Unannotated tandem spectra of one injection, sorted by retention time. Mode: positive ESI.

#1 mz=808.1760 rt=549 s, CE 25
103.942 3.9
110.921 4.7
168.857 4.5
177.983 4.4
184.074 100.0
185.079 5.0
309.316 5.0
359.830 4.9
430.379 4.3
494.196 4.6

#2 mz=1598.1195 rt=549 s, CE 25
184.074 100.0
808.588 27.8

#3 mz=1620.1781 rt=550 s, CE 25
86.097 5.1
184.074 100.0
185.077 16.0
186.078 5.6
808.588 3.5
809.591 7.5
810.594 7.7
811.597 3.3

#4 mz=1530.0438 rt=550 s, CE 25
81.071 3.2
86.097 5.3
91.055 3.6
93.071 3.3
95.086 4.7
131.086 3.6
146.982 10.0
184.074 59.3
185.077 3.4
313.276 5.6
597.489 17.4
598.490 3.1
599.504 7.5
623.506 100.0
624.509 93.5
625.515 13.0
649.522 13.0
721.477 10.0
780.554 20.6
781.559 5.0
808.583 3.6

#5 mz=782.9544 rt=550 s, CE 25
86.097 4.4
184.074 100.0

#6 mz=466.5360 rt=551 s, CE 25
116.629 1.2
227.078 0.6
466.536 100.0

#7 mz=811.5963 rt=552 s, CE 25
86.097 5.2
125.000 3.3
184.074 100.0
185.077 34.4
186.078 23.0
811.597 8.4

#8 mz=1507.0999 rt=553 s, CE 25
184.074 100.0
758.573 25.0

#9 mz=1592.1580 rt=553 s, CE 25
86.097 4.8
184.074 100.0
185.077 5.6
758.573 5.7
759.575 3.6
780.555 4.9
832.588 3.1
833.592 3.9

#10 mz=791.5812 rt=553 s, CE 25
81.071 4.0
83.086 3.1
91.055 3.6
93.071 3.9
95.086 4.9
109.102 3.1
121.102 3.2
184.074 30.2
649.524 5.2
650.525 100.0

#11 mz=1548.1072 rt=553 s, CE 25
86.097 3.6
184.074 100.0
758.572 19.3
759.575 4.3

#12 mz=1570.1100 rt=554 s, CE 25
86.097 3.3
184.074 100.0
185.077 3.4
758.572 16.0
759.575 5.4

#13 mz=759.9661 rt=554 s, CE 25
86.097 4.3
184.074 100.0
185.077 14.2

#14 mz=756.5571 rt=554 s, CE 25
86.097 3.4
184.074 100.0
756.559 5.0

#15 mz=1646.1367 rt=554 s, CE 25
86.097 3.4
184.074 100.0
758.572 17.6
759.576 3.5

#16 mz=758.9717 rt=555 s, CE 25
86.097 4.3
184.074 100.0

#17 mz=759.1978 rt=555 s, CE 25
86.097 4.9
184.074 100.0

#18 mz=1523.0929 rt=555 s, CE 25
86.097 3.5
184.074 100.0
185.077 8.1
186.078 5.4
758.572 18.3
759.576 4.4

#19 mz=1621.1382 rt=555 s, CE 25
184.074 100.0
758.573 22.5

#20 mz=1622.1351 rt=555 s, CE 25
184.074 100.0
758.572 19.9
759.575 4.4

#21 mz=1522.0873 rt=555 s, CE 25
86.097 4.2
184.074 100.0
185.077 23.5
186.078 15.8
758.573 5.5
759.576 4.9
760.579 8.5
761.582 7.9
762.584 5.0

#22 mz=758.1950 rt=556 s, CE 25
86.097 4.5
184.074 100.0

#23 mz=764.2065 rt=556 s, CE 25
86.097 8.4
87.101 4.1
125.001 4.0
184.074 100.0
185.078 56.4
186.078 77.9
187.082 24.3
188.083 8.3
578.522 4.5
623.507 24.6

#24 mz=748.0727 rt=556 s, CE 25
80.109 5.7
86.097 7.4
99.139 5.8
184.074 100.0
185.077 11.6

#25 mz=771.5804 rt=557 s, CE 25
86.097 6.6
184.074 100.0
185.078 12.6
195.004 5.3
196.075 10.4

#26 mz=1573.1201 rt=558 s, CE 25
86.097 4.5
184.074 100.0
185.077 13.7
186.078 4.4
758.573 5.5
759.575 9.2
760.578 5.3

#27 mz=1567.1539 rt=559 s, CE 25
86.097 5.0
184.074 100.0
758.572 5.8
782.571 3.0
808.587 6.0

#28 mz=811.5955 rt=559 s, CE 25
86.097 5.9
125.000 3.1
184.074 100.0
185.077 33.1
186.079 22.2
811.598 8.8

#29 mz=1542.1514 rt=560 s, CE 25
86.097 3.6
184.074 100.0
758.572 11.8
784.588 10.7
1542.153 3.5

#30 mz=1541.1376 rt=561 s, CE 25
86.097 4.2
184.074 100.0
185.077 3.0
758.573 9.3
782.572 8.7

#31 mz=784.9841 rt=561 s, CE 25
86.097 4.9
184.074 100.0

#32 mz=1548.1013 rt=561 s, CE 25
86.097 7.8
146.982 13.0
184.074 100.0
185.077 6.0
601.521 3.2
623.504 14.3
624.507 12.2
747.496 10.4
748.500 9.6
784.590 4.1
806.571 21.1
807.573 25.7
808.585 13.2

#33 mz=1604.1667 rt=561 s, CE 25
86.097 3.6
184.074 100.0
599.507 5.7
784.588 9.8
820.589 10.3

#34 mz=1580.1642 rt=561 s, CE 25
86.097 4.9
184.074 100.0
185.077 7.3
599.507 3.1
600.509 3.5
784.589 6.0
785.592 4.4

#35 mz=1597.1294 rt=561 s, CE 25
86.097 4.0
184.074 100.0
185.078 6.8
784.588 15.8
785.593 5.1

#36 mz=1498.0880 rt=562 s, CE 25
184.074 100.0
758.572 28.2

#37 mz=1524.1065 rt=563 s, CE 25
86.097 3.1
184.074 100.0
784.588 17.6
785.592 5.4

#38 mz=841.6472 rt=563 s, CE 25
102.129 100.0
313.275 23.2
599.506 81.1

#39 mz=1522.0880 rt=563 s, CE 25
86.097 4.3
146.982 4.7
184.074 100.0
597.488 4.3
598.492 3.9
721.480 3.6
722.484 3.4
780.556 7.4
781.559 8.5
782.572 24.9

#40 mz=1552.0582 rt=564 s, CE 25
86.097 3.4
184.074 100.0
185.077 8.4
313.275 5.7
599.506 21.2
784.589 9.5
785.592 9.8

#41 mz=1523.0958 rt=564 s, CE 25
86.097 3.4
184.074 100.0
782.571 22.5
783.575 6.6

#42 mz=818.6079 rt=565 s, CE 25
86.097 4.9
184.074 100.0
818.608 7.6

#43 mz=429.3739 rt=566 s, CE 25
85.102 5.0
95.086 3.2
149.097 7.5
163.112 20.3
165.092 100.0
175.113 5.8
177.092 8.6
191.107 9.0
201.128 3.4
205.123 11.4
219.139 8.5
233.155 5.7
303.235 4.0
401.341 5.2
411.364 4.1
429.374 73.3

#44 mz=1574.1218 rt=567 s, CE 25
86.097 3.2
184.074 100.0
808.587 20.3

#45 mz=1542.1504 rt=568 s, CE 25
86.097 3.5
184.074 100.0
339.291 8.4
625.522 23.8
626.525 7.5
758.573 8.7
784.588 7.6

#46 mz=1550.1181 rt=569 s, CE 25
184.074 100.0
784.587 21.7

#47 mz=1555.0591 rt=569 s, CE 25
86.097 3.7
120.967 8.9
164.009 24.9
184.074 100.0
185.077 12.0
186.079 5.5
339.291 7.2
625.522 23.9
626.526 4.3
647.504 54.9
648.507 10.9
745.481 21.9
746.474 4.5
758.573 3.1
785.590 4.2
786.596 5.5
787.599 4.2
788.522 68.7
789.526 15.4
796.587 3.1

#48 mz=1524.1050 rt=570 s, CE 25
184.074 100.0
758.572 22.1
784.588 6.1

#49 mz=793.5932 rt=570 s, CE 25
81.071 4.9
83.086 3.5
91.055 3.6
93.071 3.0
95.086 6.1
109.102 3.7
121.102 3.8
135.118 3.3
184.074 41.0
185.078 5.0
603.538 5.0
604.541 32.1
651.538 9.4
652.540 100.0

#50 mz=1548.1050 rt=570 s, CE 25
86.097 3.4
184.074 100.0
780.555 3.1
781.557 3.6
782.571 11.0
784.588 5.7
808.588 7.2

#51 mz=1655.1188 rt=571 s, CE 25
184.074 4.9
203.180 3.8
339.290 30.3
623.506 3.1
625.521 100.0
626.525 3.5

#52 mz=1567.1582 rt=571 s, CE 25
86.097 4.1
184.074 100.0
758.572 3.5
782.572 5.4
784.588 5.5
808.587 3.7

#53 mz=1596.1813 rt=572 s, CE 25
86.097 5.7
184.074 100.0
185.077 10.8
198.090 3.1
784.588 4.3
785.591 5.1
810.600 4.7
811.605 4.1

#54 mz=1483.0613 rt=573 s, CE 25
81.071 4.5
95.086 5.5
109.102 3.3
184.074 13.2
203.180 3.9
339.290 30.8
340.294 3.6
575.505 100.0
576.509 26.1
625.521 98.4
626.525 28.1
766.555 4.1

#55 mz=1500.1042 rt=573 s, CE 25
184.074 100.0
784.588 25.7

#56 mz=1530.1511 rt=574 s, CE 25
86.097 3.4
184.074 100.0
746.572 11.4
784.588 11.7
1530.153 4.3

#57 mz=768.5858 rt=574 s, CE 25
81.071 3.1
86.097 7.1
95.086 4.0
125.000 3.1
146.982 6.1
184.074 100.0
185.078 21.3
186.078 7.9
339.291 8.9
340.294 12.7
341.297 6.6
585.488 6.4
625.522 3.9
626.525 7.0
627.529 49.6
709.479 4.4

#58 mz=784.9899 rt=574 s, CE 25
86.097 4.5
184.074 100.0

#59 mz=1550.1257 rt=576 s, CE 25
86.097 3.8
184.074 100.0
784.588 16.7
832.587 3.5
833.590 4.4
834.604 7.2

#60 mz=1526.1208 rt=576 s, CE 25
184.074 100.0
784.589 4.9
810.604 16.3

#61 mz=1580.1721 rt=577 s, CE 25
86.097 4.3
184.074 100.0
784.588 8.1
796.588 7.8

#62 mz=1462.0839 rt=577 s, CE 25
184.074 100.0
575.506 3.2
576.509 7.0
577.512 5.1
601.523 3.1
602.525 6.8
603.529 5.9
746.572 31.5

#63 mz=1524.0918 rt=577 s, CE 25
86.097 7.8
146.982 12.6
184.074 100.0
601.522 3.5
602.526 3.5
623.504 15.6
624.507 14.2
747.496 9.9
748.500 11.5
784.589 4.4
806.570 21.9
807.574 27.6
808.584 13.1

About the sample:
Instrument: Thermo Q Exactive Plus Orbitrap
Run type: pooled QC
Method: positive mode, reversed phase C18
This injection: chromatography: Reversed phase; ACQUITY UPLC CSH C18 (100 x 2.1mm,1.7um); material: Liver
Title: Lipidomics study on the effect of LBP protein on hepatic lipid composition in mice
